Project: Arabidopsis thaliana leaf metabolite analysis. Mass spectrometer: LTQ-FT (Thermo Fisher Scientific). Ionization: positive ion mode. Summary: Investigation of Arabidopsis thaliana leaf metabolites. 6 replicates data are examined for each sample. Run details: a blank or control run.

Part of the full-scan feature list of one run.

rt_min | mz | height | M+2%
44.70 | 611.287 | 1.1e4 | -
44.74 | 811.920 | 1.7e4 | -
44.75 | 379.038 | 1.4e4 | -
44.75 | 325.256 | 1.1e4 | -
44.75 | 609.264 | 8.8e3 | -
44.77 | 311.001 | 1.6e4 | -
44.80 | 378.039 | 8.3e3 | -
44.82 | 1127.694 | 2.1e4 | -
44.91 | 1125.630 | 1.4e4 | -
44.97 | 540.612 | 1.6e4 | -
45.04 | 1127.691 | 1.5e4 | -
45.06 | 811.918 | 1.7e4 | -
45.11 | 379.039 | 1.3e4 | -
45.15 | 810.939 | 1.1e4 | -
45.17 | 377.041 | 1.9e4 | -
45.21 | 341.251 | 9.4e3 | -
45.27 | 610.294 | 1.1e4 | -
45.30 | 539.210 | 1.4e4 | -
45.30 | 609.264 | 8.4e3 | -
45.38 | 307.996 | 7.3e3 | -
45.47 | 1127.692 | 1.6e4 | -
45.55 | 311.001 | 1.5e4 | -
45.56 | 271.188 | 1.0e4 | -
45.58 | 307.996 | 6.4e3 | -
45.61 | 308.003 | 1.6e4 | -
45.62 | 368.425 | 1.7e4 | -
45.67 | 609.264 | 8.8e3 | -
45.68 | 407.223 | 1.9e4 | -
45.70 | 609.290 | 1.8e4 | -
45.79 | 377.041 | 1.9e4 | -
45.80 | 271.188 | 1.4e4 | -
45.82 | 309.004 | 1.3e4 | -
45.87 | 368.425 | 1.2e4 | -
45.87 | 1124.780 | 1.0e4 | -
45.87 | 378.039 | 8.9e3 | -
45.91 | 1255.531 | 9.6e3 | -
46.00 | 377.042 | 1.4e4 | -
46.00 | 379.039 | 1.1e4 | -
46.03 | 1123.568 | 1.3e4 | -
46.08 | 235.178 | 1.9e4 | -
46.09 | 1127.693 | 1.2e4 | -
46.15 | 1255.532 | 1.3e4 | -
46.34 | 308.003 | 1.2e4 | -
46.35 | 609.265 | 5.7e3 | -
46.40 | 377.041 | 1.7e4 | -
46.41 | 378.039 | 6.9e3 | -
46.46 | 311.001 | 1.6e4 | -
46.47 | 309.004 | 1.4e4 | -
46.49 | 1125.741 | 1.0e4 | -
46.50 | 376.042 | 9.2e3 | -
46.52 | 379.039 | 1.4e4 | -
46.55 | 609.265 | 1.1e4 | -
46.55 | 1122.641 | 9.4e3 | -
46.58 | 1123.777 | 1.1e4 | -
46.58 | 1125.017 | 7.3e3 | -
46.62 | 308.003 | 1.5e4 | -
46.62 | 1255.535 | 1.2e4 | -
46.62 | 1123.564 | 8.5e3 | -
46.64 | 376.042 | 1.2e4 | -
46.72 | 1105.667 | 1.5e4 | -
46.73 | 377.041 | 1.4e4 | -
46.79 | 1109.662 | 1.7e4 | -
46.81 | 376.042 | 8.3e3 | -
46.82 | 309.004 | 1.7e4 | -
46.82 | 609.290 | 1.6e4 | -
46.85 | 379.039 | 1.1e4 | -
46.90 | 1123.585 | 1.2e4 | -
46.93 | 311.995 | 2.0e4 | -
46.96 | 235.184 | 9.0e3 | -
46.97 | 1127.693 | 1.8e4 | -
46.99 | 1255.532 | 1.5e4 | -
46.99 | 311.001 | 1.2e4 | -
47.00 | 953.431 | 2.2e4 | -
47.02 | 609.290 | 1.6e4 | -
47.03 | 308.003 | 1.5e4 | -
47.07 | 1127.694 | 1.5e4 | -
47.14 | 821.409 | 1.2e4 | -
47.23 | 1103.704 | 1.8e4 | -
47.23 | 377.042 | 1.1e4 | -
47.25 | 1123.780 | 1.2e4 | -
47.32 | 271.188 | 2.0e4 | -
47.32 | 1105.669 | 1.4e4 | -
47.34 | 611.287 | 1.2e4 | -
47.43 | 1109.663 | 1.4e4 | -
47.48 | 1119.726 | 1.8e4 | -
47.48 | 1255.535 | 1.5e4 | -
47.69 | 378.039 | 7.3e3 | -
47.70 | 271.188 | 2.1e4 | -
47.70 | 379.039 | 1.2e4 | -
47.70 | 1124.778 | 9.7e3 | -
47.77 | 1123.532 | 9.2e3 | -
47.81 | 1065.639 | 9.7e3 | -
47.84 | 1122.643 | 9.7e3 | -
47.87 | 376.042 | 7.8e3 | -
47.89 | 310.000 | 1.5e4 | -
47.89 | 1105.667 | 1.4e4 | -
47.89 | 377.041 | 1.1e4 | -
47.89 | 1124.785 | 7.1e3 | -
47.90 | 953.433 | 1.9e4 | -
47.95 | 1106.674 | 1.2e4 | -
47.96 | 379.038 | 9.2e3 | -
48.07 | 1127.690 | 1.5e4 | -
48.19 | 1123.807 | 1.8e4 | -
48.19 | 1255.530 | 1.7e4 | -
48.37 | 271.188 | 2.1e4 | -
48.37 | 1123.540 | 7.9e3 | -
48.40 | 1119.727 | 2.0e4 | -
48.42 | 1105.668 | 1.6e4 | -
48.42 | 379.038 | 1.1e4 | -
48.52 | 1254.536 | 1.8e4 | -
48.57 | 607.265 | 2.1e4 | -
48.57 | 609.291 | 1.5e4 | -
48.61 | 377.041 | 1.1e4 | -
48.63 | 1123.568 | 1.1e4 | -
48.64 | 309.993 | 1.0e4 | -
48.71 | 953.429 | 1.5e4 | -
48.71 | 378.039 | 8.6e3 | -
48.78 | 1103.705 | 1.8e4 | -
48.78 | 1105.667 | 1.8e4 | -
48.80 | 1123.775 | 1.0e4 | -
48.92 | 376.042 | 1.1e4 | -
48.93 | 310.000 | 1.3e4 | -
48.98 | 235.185 | 8.1e3 | -
49.01 | 1109.662 | 1.6e4 | -
49.01 | 1123.580 | 9.8e3 | -
49.15 | 953.434 | 1.8e4 | -
49.23 | 1124.588 | 9.0e3 | -
49.24 | 1123.777 | 8.6e3 | -
49.28 | 1109.661 | 1.1e4 | -
49.28 | 376.042 | 8.1e3 | -
49.39 | 608.268 | 1.0e4 | -
49.45 | 937.588 | 1.6e4 | -
49.46 | 1105.668 | 1.8e4 | -
49.49 | 271.188 | 1.8e4 | -
49.51 | 1127.690 | 1.7e4 | -
49.53 | 810.936 | 1.1e4 | -
49.53 | 311.001 | 1.0e4 | -
49.54 | 609.263 | 1.1e4 | -
49.60 | 1123.534 | 8.9e3 | -
49.91 | 1125.632 | 2.1e4 | -
49.94 | 1123.749 | 2.0e4 | -
50.11 | 380.032 | 1.6e4 | -
50.11 | 608.268 | 7.6e3 | -
50.19 | 308.003 | 1.4e4 | -
50.19 | 609.264 | 1.2e4 | -
50.25 | 377.041 | 1.0e4 | -
50.25 | 307.996 | 5.8e3 | -
50.28 | 1109.663 | 9.7e3 | -
50.30 | 1101.729 | 1.0e4 | -
50.35 | 271.188 | 1.1e4 | -
50.35 | 309.993 | 9.4e3 | -
50.45 | 1256.530 | 1.3e4 | -
50.45 | 307.997 | 9.8e3 | -
50.47 | 1123.566 | 8.0e3 | -
50.50 | 1121.639 | 8.6e3 | -
50.53 | 376.030 | 1.1e4 | -
50.59 | 933.636 | 1.5e4 | -
50.62 | 379.039 | 1.1e4 | -
50.67 | 609.292 | 1.8e4 | -
50.69 | 609.264 | 1.7e4 | -
50.69 | 1123.576 | 1.3e4 | -
50.69 | 1175.622 | 1.3e4 | -
50.69 | 376.043 | 1.1e4 | -
50.73 | 1105.666 | 1.8e4 | -
50.76 | 271.188 | 1.7e4 | -
50.76 | 609.290 | 1.4e4 | -
50.79 | 810.430 | 1.1e4 | -
50.82 | 933.634 | 1.0e4 | -
50.92 | 308.003 | 1.3e4 | -
50.99 | 1123.779 | 1.3e4 | -
51.17 | 1175.620 | 1.7e4 | -
51.18 | 376.042 | 9.8e3 | -
51.23 | 379.039 | 1.2e4 | -
51.30 | 1109.662 | 1.6e4 | -
51.30 | 378.039 | 1.3e4 | -
51.38 | 609.290 | 1.4e4 | -
51.42 | 1141.659 | 1.1e4 | -
51.44 | 307.996 | 9.0e3 | -
51.47 | 1127.692 | 1.8e4 | -
51.47 | 1124.836 | 1.0e4 | -
51.50 | 1123.571 | 1.2e4 | -
51.58 | 953.433 | 2.1e4 | -
51.59 | 379.039 | 1.0e4 | -
51.61 | 933.635 | 1.4e4 | -
51.71 | 1109.666 | 1.8e4 | -
51.71 | 309.004 | 1.2e4 | -
51.77 | 1141.659 | 1.4e4 | -
51.79 | 1123.584 | 1.3e4 | -
51.96 | 999.557 | 1.8e4 | -
51.97 | 271.188 | 1.5e4 | -
52.03 | 1125.631 | 2.1e4 | -
52.27 | 933.634 | 1.7e4 | -
52.30 | 811.418 | 2.0e4 | -
52.35 | 309.004 | 1.6e4 | -
52.41 | 271.188 | 1.9e4 | -
52.44 | 1118.723 | 2.1e4 | -
52.64 | 1127.691 | 2.1e4 | -
52.64 | 999.556 | 2.1e4 | -
53.08 | 609.264 | 7.7e3 | -
53.11 | 1254.534 | 2.0e4 | -
53.11 | 380.032 | 1.9e4 | -
53.14 | 309.004 | 1.6e4 | -
53.21 | 963.603 | 1.9e4 | -
53.24 | 1109.664 | 2.2e4 | -
53.26 | 1123.779 | 1.1e4 | -
53.29 | 311.995 | 2.1e4 | -
53.29 | 1124.574 | 1.3e4 | -
53.34 | 1083.791 | 1.7e4 | -
53.34 | 1124.527 | 8.1e3 | -
53.35 | 810.432 | 1.3e4 | -
53.35 | 1123.575 | 1.2e4 | -
53.40 | 310.000 | 1.5e4 | -
53.40 | 939.594 | 8.5e3 | -
53.44 | 1124.776 | 9.6e3 | -
53.46 | 609.264 | 7.2e3 | -
53.49 | 1118.722 | 2.1e4 | -
53.58 | 1123.587 | 1.1e4 | -
53.62 | 308.003 | 1.2e4 | -
53.62 | 235.171 | 6.7e3 | -
53.65 | 380.032 | 1.8e4 | -
53.67 | 1123.538 | 1.0e4 | -
53.67 | 1123.568 | 9.5e3 | -
53.70 | 310.000 | 1.7e4 | -
53.73 | 1118.723 | 2.0e4 | -
53.74 | 235.184 | 1.0e4 | -
53.76 | 1083.790 | 1.3e4 | -
53.80 | 1123.584 | 1.1e4 | -
53.83 | 1141.658 | 1.6e4 | -
53.88 | 1127.692 | 2.1e4 | -
53.94 | 1123.577 | 2.1e4 | -
53.94 | 1123.776 | 2.0e4 | -
54.05 | 1123.586 | 1.5e4 | -
54.06 | 608.268 | 1.3e4 | -
54.08 | 1126.633 | 1.1e4 | -
54.17 | 998.580 | 1.9e4 | -
54.24 | 1118.723 | 1.8e4 | -
54.24 | 1255.538 | 1.5e4 | -
54.24 | 1123.530 | 1.1e4 | -
54.27 | 308.003 | 1.1e4 | -
54.37 | 380.032 | 1.7e4 | -
54.40 | 1123.574 | 2.1e4 | -
54.53 | 1123.457 | 9.1e3 | -
54.56 | 311.001 | 9.1e3 | -
54.58 | 1093.590 | 1.0e4 | -
54.62 | 554.393 | 1.8e4 | -
54.67 | 1123.535 | 9.3e3 | -
54.70 | 937.586 | 1.4e4 | -
54.73 | 1123.490 | 8.5e3 | -
54.74 | 1123.775 | 2.1e4 | -
54.76 | 1124.569 | 1.3e4 | -
54.82 | 380.032 | 1.4e4 | -
54.90 | 608.268 | 1.3e4 | -
54.94 | 309.991 | 7.0e3 | -
54.94 | 235.185 | 6.4e3 | -
54.96 | 1123.538 | 8.9e3 | -
54.97 | 1110.667 | 1.3e4 | -
54.97 | 1123.582 | 1.1e4 | -
55.06 | 1119.674 | 6.2e3 | -
55.16 | 346.010 | 5.4e3 | -
55.26 | 367.992 | 7.7e3 | -
55.27 | 405.948 | 2.0e4 | -
55.27 | 389.975 | 1.2e4 | -
55.32 | 821.406 | 1.9e4 | -
55.33 | 829.394 | 1.9e4 | -
55.33 | 818.414 | 1.3e4 | -
55.35 | 607.266 | 1.9e4 | -
55.35 | 403.983 | 1.5e4 | -
55.38 | 308.001 | 2.1e4 | -
55.38 | 309.998 | 1.9e4 | -
55.39 | 1101.697 | 1.9e4 | -
55.39 | 1140.602 | 4.2e3 | -
55.56 | 821.407 | 1.1e4 | -
55.56 | 1124.627 | 6.1e3 | -
55.63 | 1139.598 | 8.5e3 | -
55.65 | 265.954 | 1.9e4 | -
55.68 | 808.406 | 1.1e4 | -
55.69 | 818.914 | 1.4e4 | -
55.69 | 609.238 | 3.6e3 | -
55.72 | 309.993 | 5.4e3 | -
55.72 | 811.465 | 4.1e3 | -
55.75 | 608.268 | 1.1e4 | -
55.87 | 609.264 | 2.1e4 | -
55.87 | 553.930 | 1.2e4 | -
55.88 | 810.387 | 1.4e4 | -
55.88 | 830.392 | 9.4e3 | -
55.92 | 819.415 | 1.1e4 | -
55.92 | 816.985 | 6.3e3 | -
55.93 | 812.423 | 1.1e4 | -
56.06 | 267.951 | 1.5e4 | -
56.06 | 309.004 | 9.6e3 | -
56.08 | 810.364 | 5.7e3 | -
56.11 | 265.954 | 2.0e4 | -
56.11 | 265.955 | 3.8e3 | -
56.13 | 818.412 | 1.9e4 | -
56.13 | 808.406 | 1.1e4 | -
56.13 | 821.909 | 1.0e4 | -
56.16 | 810.387 | 1.6e4 | -
56.17 | 222.948 | 5.5e3 | -
56.17 | 307.996 | 4.6e3 | -
56.19 | 625.276 | 7.4e3 | -
56.27 | 612.290 | 4.1e3 | -
56.28 | 1101.645 | 6.2e3 | -
56.28 | 1255.508 | 5.5e3 | -
56.31 | 267.951 | 1.7e4 | -
56.35 | 810.888 | 1.4e4 | -
56.36 | 647.237 | 4.7e3 | -
56.39 | 814.988 | 7.1e3 | -
56.43 | 309.992 | 5.7e3 | -
56.43 | 816.984 | 5.2e3 | -
56.44 | 818.914 | 1.5e4 | -
56.44 | 224.945 | 5.9e3 | -
56.46 | 311.995 | 1.9e4 | -
56.49 | 608.268 | 1.2e4 | -
56.52 | 819.417 | 6.9e3 | -
56.54 | 830.392 | 1.4e4 | -
56.54 | 810.866 | 4.1e3 | -
56.58 | 309.004 | 1.0e4 | -
56.60 | 265.954 | 2.0e4 | -
56.60 | 609.311 | 6.4e3 | -
56.60 | 222.948 | 5.3e3 | -
56.65 | 821.405 | 1.6e4 | -
56.65 | 1141.660 | 8.4e3 | -
56.65 | 553.270 | 7.5e3 | -
56.65 | 610.253 | 6.7e3 | -
56.68 | 235.181 | 4.8e3 | -
56.75 | 1101.644 | 9.7e3 | -
56.79 | 1255.516 | 7.8e3 | -
56.82 | 821.908 | 6.7e3 | -
56.83 | 610.268 | 1.1e4 | -
56.85 | 267.953 | 5.4e3 | -
56.86 | 609.315 | 4.7e3 | -
56.91 | 310.000 | 1.3e4 | -
56.93 | 809.409 | 4.0e3 | -
56.96 | 811.389 | 7.4e3 | -
56.96 | 810.866 | 6.4e3 | -
